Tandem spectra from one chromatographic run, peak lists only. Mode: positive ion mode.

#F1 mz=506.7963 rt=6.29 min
230.0163:317 248.0260:453 266.0363:966 267.0397:175 284.0452:225 355.2661:999 356.2685:342 357.2819:649 358.2842:202 411.2170:138 429.2289:154 431.2502:166 447.2435:201 449.2593:267

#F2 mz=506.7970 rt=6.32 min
230.0144:232 248.0260:510 266.0357:999 267.0394:294 284.0493:183 355.2636:805 356.2653:256 357.2809:610 429.2357:193 431.2524:175 447.2465:153 449.2552:338 467.2617:172 504.3793:203

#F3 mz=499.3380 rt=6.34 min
333.2425:46 433.2811:37 461.2913:159 461.7950:88 479.3154:31 497.3112:699 497.8055:274 499.3394:999

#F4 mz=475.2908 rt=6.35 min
149.0998:440 184.0761:179 189.1296:225 240.0993:278 337.2068:190 413.2344:247 431.2487:505 432.2552:199 439.2768:304 449.2599:641 450.2654:233 467.2713:310 473.3232:200 475.2901:999

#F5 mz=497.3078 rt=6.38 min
184.0780:139 201.0998:75 333.2425:160 334.2476:54 357.2808:62 367.2156:94 449.2573:108 457.2327:76 461.2934:150 461.7940:68 479.3125:55 495.3021:198 495.3499:87 497.3147:999

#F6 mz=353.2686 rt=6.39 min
93.0759:66 95.0908:94 107.0906:87 109.1056:136 119.0895:86 121.1060:82 133.1049:111 147.1217:80 149.1369:98 159.1207:84 161.1375:136 179.0374:182 215.1833:114 353.2678:999

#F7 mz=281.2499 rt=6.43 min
86.1011:158 104.1123:442 112.9958:161 119.0912:168 125.0046:321 131.0060:317 136.9354:354 149.0179:157 154.9464:461 172.9564:190 180.9619:248 184.0767:999 198.9713:224 228.9840:236

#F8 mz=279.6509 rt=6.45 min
86.1028:147 104.1119:456 112.9952:215 125.0045:305 131.0062:224 136.9367:272 154.9470:223 162.9514:191 172.9570:163 180.9607:251 184.0770:999 198.9715:287 216.9810:173 228.9827:159

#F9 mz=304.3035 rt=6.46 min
91.0596:881 92.0634:44 131.0061:47 133.1072:42 149.0173:46 212.2414:999 213.2456:79 304.3042:791

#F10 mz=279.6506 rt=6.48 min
81.0763:119 104.1121:453 112.9957:269 125.0040:195 131.0065:203 136.9370:211 154.9468:244 172.9577:136 180.9595:183 184.0766:999 190.9672:135 198.9715:222 210.9721:140 216.9813:126

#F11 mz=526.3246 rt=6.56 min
103.0793:20 131.0750:147 142.0306:26 165.0954:144 181.0839:24 184.0742:19 194.1117:18 201.1011:41 230.1196:65 259.1387:37 490.3136:317 490.8149:225 491.3172:39 526.3237:999

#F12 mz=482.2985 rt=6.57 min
121.1045:39 131.0739:96 149.0978:113 165.0926:42 189.1318:71 201.0987:63 259.1402:62 308.2925:43 446.2889:302 446.7879:137 447.2905:75 479.2803:82 480.2916:54 482.2994:999

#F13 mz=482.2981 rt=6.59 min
121.1050:35 131.0752:129 149.1004:79 189.1291:44 201.0990:47 230.1178:67 308.2990:144 309.3004:35 397.2721:39 446.2878:160 446.7862:68 447.2898:38 479.2766:43 482.2973:999

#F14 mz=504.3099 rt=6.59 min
103.0777:27 121.1065:30 131.0748:175 184.0750:59 201.0980:85 230.1194:40 259.1418:49 468.3032:307 468.8011:206 469.3062:75 501.3547:132 502.3114:35 502.3609:82 504.3109:999

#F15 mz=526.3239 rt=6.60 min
103.0799:27 117.0958:21 126.0256:18 131.0752:85 142.0305:31 157.1061:19 165.0960:50 201.0997:27 259.1431:29 377.2205:18 490.3128:299 490.8151:137 491.3132:46 526.3232:999

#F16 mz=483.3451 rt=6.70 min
149.0992:10 232.1457:6 333.2435:8 397.2684:7 423.3323:6 446.2882:12 463.3004:8 465.3361:6 481.3308:139 483.3456:999

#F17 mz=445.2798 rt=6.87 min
149.1004:416 150.1036:82 159.1215:105 165.0931:121 173.1379:78 174.0950:93 189.1313:178 201.0992:177 223.1297:88 230.1187:131 409.2662:151 409.7740:187 425.3376:171 445.2808:999

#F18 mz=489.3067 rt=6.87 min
117.0968:37 131.0743:28 147.1204:17 165.0931:16 171.1207:17 175.1364:23 375.2062:28 453.2914:58 453.7907:42 454.3017:27 486.3658:100 487.1811:18 487.3748:377 489.3051:999

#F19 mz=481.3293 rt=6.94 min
104.1124:60 125.0037:43 133.1034:18 149.1027:24 165.0942:21 184.0767:80 187.0404:132 188.0437:20 317.2469:292 318.2517:71 337.2078:23 479.2743:25 479.3204:21 481.3294:999

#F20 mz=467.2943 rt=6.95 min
121.1026:35 149.1015:259 150.1031:37 175.1177:33 175.1337:45 180.1060:35 189.1309:128 194.0903:32 203.1480:67 292.2998:84 331.1751:50 447.2974:39 465.2982:490 467.2935:999

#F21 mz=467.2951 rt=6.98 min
85.0361:35 133.1044:30 149.1010:149 159.1214:37 175.1164:31 189.1316:135 252.1351:33 337.2064:48 389.2200:31 427.2888:30 431.2800:39 438.2936:42 465.3018:265 467.2929:999

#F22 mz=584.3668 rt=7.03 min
103.0809:34 131.0744:137 148.0072:12 201.0995:13 230.1181:19 259.1391:24 548.3548:292 548.8558:159 549.3602:52 549.8550:21 584.3653:999

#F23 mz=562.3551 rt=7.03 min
103.0808:32 131.0748:140 181.0849:17 201.1001:33 230.1192:24 259.1389:25 353.2490:15 491.3067:13 526.3413:293 526.8435:150 527.3464:79 527.8486:25 559.3458:18 562.3527:999

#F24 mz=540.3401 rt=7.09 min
103.0802:10 115.0817:10 117.0941:26 131.0749:25 175.1380:21 361.1872:16 395.4812:9 477.2655:11 504.3311:79 504.8303:36 505.3302:16 511.3357:24 511.8376:16 540.3401:999

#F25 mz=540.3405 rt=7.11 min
117.0949:26 131.0755:19 175.1372:20 201.1026:12 233.1819:14 361.1835:21 419.2258:12 504.3319:41 504.8288:32 505.3325:24 511.3337:27 511.8440:13 535.3180:12 540.3404:999

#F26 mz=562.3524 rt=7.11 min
101.1037:11 117.0946:26 131.0753:31 175.1373:15 289.1331:15 347.1734:24 429.3023:11 463.2440:12 526.3440:58 526.8450:33 527.3406:12 533.3469:26 534.3513:12 562.3524:999

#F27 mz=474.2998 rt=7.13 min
131.0734:26 133.1064:18 149.0990:32 165.0953:44 180.0792:20 181.0823:17 201.0998:41 230.1234:42 259.1446:32 430.2963:19 438.2889:376 438.7881:160 439.2949:68 474.3006:999

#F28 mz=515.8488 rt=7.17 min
103.0434:575 131.0741:575 187.0847:540 201.0990:544 317.1581:455 375.2007:999 482.3178:729 482.8228:510 489.3250:929 489.8243:799 491.2986:805 513.2994:589 513.3537:910 514.2592:684

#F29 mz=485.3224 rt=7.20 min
95.0910:307 117.0589:295 149.1010:476 163.1524:456 389.2117:441 422.3368:535 422.8356:520 431.3294:642 431.8412:315 441.3077:315 482.3342:631 483.3005:543 483.3430:999 485.3243:514

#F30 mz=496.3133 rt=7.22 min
116.0743:19 117.0942:22 155.0147:18 184.0761:18 347.1857:16 389.2163:34 389.2519:19 447.2643:25 467.3145:57 467.8147:43 468.3083:16 477.2920:17 494.2886:19 496.3133:999

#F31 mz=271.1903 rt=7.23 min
81.0749:100 107.0897:185 109.1059:137 135.1214:135 147.1209:109 161.0534:117 161.1376:145 175.0683:138 212.1553:118 221.1606:539 230.1647:999 239.1686:351 248.1754:162 255.2120:132

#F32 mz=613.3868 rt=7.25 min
87.0497:16 103.0796:35 117.0968:34 131.0743:170 175.1380:14 189.1156:23 201.0992:20 230.1222:17 259.1444:13 577.3763:240 577.8804:160 578.3768:60 610.3598:15 613.3873:999

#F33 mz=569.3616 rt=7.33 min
117.0957:31 131.0749:18 165.0949:32 175.1365:24 313.2019:7 361.1881:14 419.2279:10 477.2694:10 533.3481:30 533.8546:20 535.3097:12 540.3657:14 540.8579:12 569.3611:999

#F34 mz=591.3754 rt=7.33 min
99.0845:15 103.0439:12 117.0966:26 131.0755:29 148.0087:15 151.0792:28 233.1774:16 347.1745:12 521.2930:16 555.3608:31 555.8673:23 562.3747:28 579.3339:17 591.3738:999

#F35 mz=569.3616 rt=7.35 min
103.0442:15 117.0954:23 165.0949:30 175.1352:17 303.1422:9 313.1984:9 361.1801:16 419.2275:12 477.2698:14 533.3511:23 535.3090:12 540.3600:24 540.8564:8 569.3602:999

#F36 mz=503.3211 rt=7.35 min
119.0879:21 122.0312:24 131.0745:66 135.1221:23 369.3555:24 461.2812:25 467.3108:436 467.8145:227 468.3167:83 468.8199:21 500.3426:19 500.3829:29 501.3624:33 503.3217:999

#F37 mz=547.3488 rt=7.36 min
99.0856:14 117.0957:26 175.1359:18 317.1610:16 375.2008:13 433.2410:14 487.2787:17 491.2836:13 505.3250:25 511.3397:24 511.8365:21 518.8459:22 523.3344:21 547.3481:999

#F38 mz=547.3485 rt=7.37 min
117.0949:18 175.1374:16 184.0767:39 375.2030:24 433.2403:22 487.2829:16 491.2786:16 505.3222:19 511.3369:17 518.3447:39 518.8479:20 523.3301:27 541.3448:13 547.3484:999

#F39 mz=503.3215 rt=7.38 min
122.0318:28 131.0735:51 131.0909:34 163.1555:26 194.1133:27 230.1201:46 327.1769:33 443.3517:26 467.3107:534 467.8142:272 468.3126:104 500.3832:31 501.3529:89 503.3222:999

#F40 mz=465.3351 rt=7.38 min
149.1000:143 150.1014:42 151.0791:126 161.1406:39 165.0968:179 166.0979:47 189.1328:101 201.0979:88 317.2468:112 381.2803:43 382.2820:39 427.3597:69 463.2955:57 465.3329:999

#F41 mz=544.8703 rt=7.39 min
103.0438:812 115.0789:528 117.0957:835 175.1372:689 371.2420:453 375.1993:682 433.2387:685 487.2807:672 491.2852:778 505.3191:590 511.3486:620 518.3446:999 523.3294:835 543.3202:590

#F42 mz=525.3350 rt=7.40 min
104.1116:126 117.0925:16 125.0045:34 131.0728:26 184.0773:364 185.0791:17 341.3102:19 389.2212:21 489.3288:28 496.3405:52 496.8366:17 506.3655:26 525.3344:999

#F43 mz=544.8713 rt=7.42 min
103.0441:569 117.0956:625 175.1389:788 317.1539:386 371.2404:370 433.2486:406 487.2793:999 491.2856:621 505.3254:370 511.3416:390 518.3378:728 523.3331:876 541.3525:398 543.3215:402

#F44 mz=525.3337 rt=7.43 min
86.1004:13 104.1117:48 131.0747:18 175.1380:16 184.0767:277 185.0794:29 331.1711:19 389.2208:26 389.2548:15 455.3382:17 496.3316:57 496.8364:25 505.2987:13 525.3344:999

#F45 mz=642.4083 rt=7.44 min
103.0805:50 117.0968:26 131.0745:207 165.0947:161 189.1163:29 327.1816:16 346.2760:41 469.3674:196 470.3692:47 606.3980:213 606.9000:167 607.4006:81 607.9073:24 642.4080:999

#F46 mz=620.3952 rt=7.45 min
103.0807:32 117.0969:30 131.0744:220 132.0771:23 195.0061:14 201.0977:21 230.1200:18 259.1424:21 584.3861:269 584.8868:153 585.3845:74 617.3995:36 618.4066:14 620.3947:999

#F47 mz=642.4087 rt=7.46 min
103.0801:46 117.0954:35 131.0744:167 165.0947:187 166.0979:31 189.1165:22 199.0248:26 279.2345:28 469.3657:218 470.3691:51 606.3990:187 606.8997:125 607.3970:75 642.4077:999

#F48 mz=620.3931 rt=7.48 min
103.0808:36 117.0953:35 131.0738:124 132.0777:17 175.1375:16 233.1761:14 353.2023:19 371.2085:22 584.3137:15 584.3845:213 584.8868:101 585.3846:37 617.3770:16 620.3940:999

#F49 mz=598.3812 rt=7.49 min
103.0824:15 117.0945:36 131.0745:144 173.1217:13 175.1345:24 189.1166:15 247.1599:10 259.1402:21 279.2366:11 477.2621:13 562.3692:207 562.8719:71 563.3737:39 598.3813:999

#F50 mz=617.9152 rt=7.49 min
87.0498:132 103.0445:115 103.0801:271 117.0966:148 131.0737:551 148.0090:95 175.1348:230 584.3830:999 584.8871:670 585.3877:148 591.3926:193 615.3893:188 616.3485:129 616.3894:120

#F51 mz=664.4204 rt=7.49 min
103.0440:21 117.0952:66 131.0738:40 157.1082:14 175.1359:31 233.1784:19 313.1993:16 628.4141:52 628.9102:41 635.4194:20 635.9180:16 661.4531:21 662.4396:17 664.4207:999

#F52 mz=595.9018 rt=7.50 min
103.0802:168 117.0958:442 121.1099:76 131.0749:681 155.0376:78 175.1375:219 189.1161:88 233.1756:86 462.2696:100 562.3724:999 562.8727:420 563.3758:240 592.8748:93 594.3539:122

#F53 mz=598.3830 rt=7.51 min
99.0852:11 103.0829:11 117.0966:30 131.0743:57 175.1389:26 303.1423:10 429.2895:12 562.3724:80 562.8731:67 563.3744:20 569.3828:22 569.8819:11 593.3543:13 598.3810:999

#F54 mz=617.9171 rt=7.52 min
99.0876:243 103.0436:270 117.0961:999 131.0753:992 157.1255:376 175.1366:833 255.1615:226 579.3472:224 584.3862:814 584.8862:841 591.3951:425 591.8881:334 615.3956:338 616.3557:297

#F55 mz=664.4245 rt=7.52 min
103.0455:17 108.0921:23 117.0949:63 131.0742:35 133.0913:18 175.1372:23 233.1794:17 319.1384:16 377.1796:25 628.4019:40 628.9039:18 635.4229:31 661.4636:27 664.4225:999

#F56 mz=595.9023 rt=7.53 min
99.0854:240 103.0458:310 117.0954:999 131.0744:452 175.1365:602 233.1776:340 419.2211:217 457.3322:240 535.3016:213 562.3729:916 562.8767:510 569.3784:332 569.8792:286 593.3541:268

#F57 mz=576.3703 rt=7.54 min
99.0858:18 103.0428:11 117.0953:49 131.0738:18 175.1361:28 233.1792:16 317.1564:10 375.2026:18 540.3586:61 540.8619:23 541.3654:11 547.3664:15 547.8698:11 576.3685:999

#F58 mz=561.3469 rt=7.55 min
103.0453:22 103.0798:28 117.0955:31 131.0751:114 175.1342:29 385.2260:15 496.3313:16 496.8324:27 525.3358:198 525.8357:178 526.3378:60 532.3339:17 559.3615:35 561.3450:999

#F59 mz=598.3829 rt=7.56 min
99.0862:11 103.0438:11 117.0950:27 175.1358:20 233.1792:10 313.1997:14 361.1864:17 419.2286:13 477.2675:19 535.3098:15 569.3745:25 569.8807:19 593.3521:17 598.3813:999

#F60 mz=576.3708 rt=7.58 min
87.0481:12 103.0447:19 117.0960:39 175.1372:25 276.0688:17 313.1990:12 375.2043:14 433.2462:15 491.2850:14 540.3624:12 540.8607:14 547.3671:27 547.8682:14 576.3687:999

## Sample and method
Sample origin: Mus musculus
Instrument: impact
Study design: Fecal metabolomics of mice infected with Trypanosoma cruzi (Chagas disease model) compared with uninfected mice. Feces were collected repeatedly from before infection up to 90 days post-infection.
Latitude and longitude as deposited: 32.84 N, 117.26 W
Health: Chagas disease (infected)
Method: LC-MS C18 positive ESI, maXis Impact
Treatment: Trypanosoma cruzi infection (CL+Luc)
Extract: 50% methanol
Material: feces
Infection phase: post
Time: day 49 post-infection
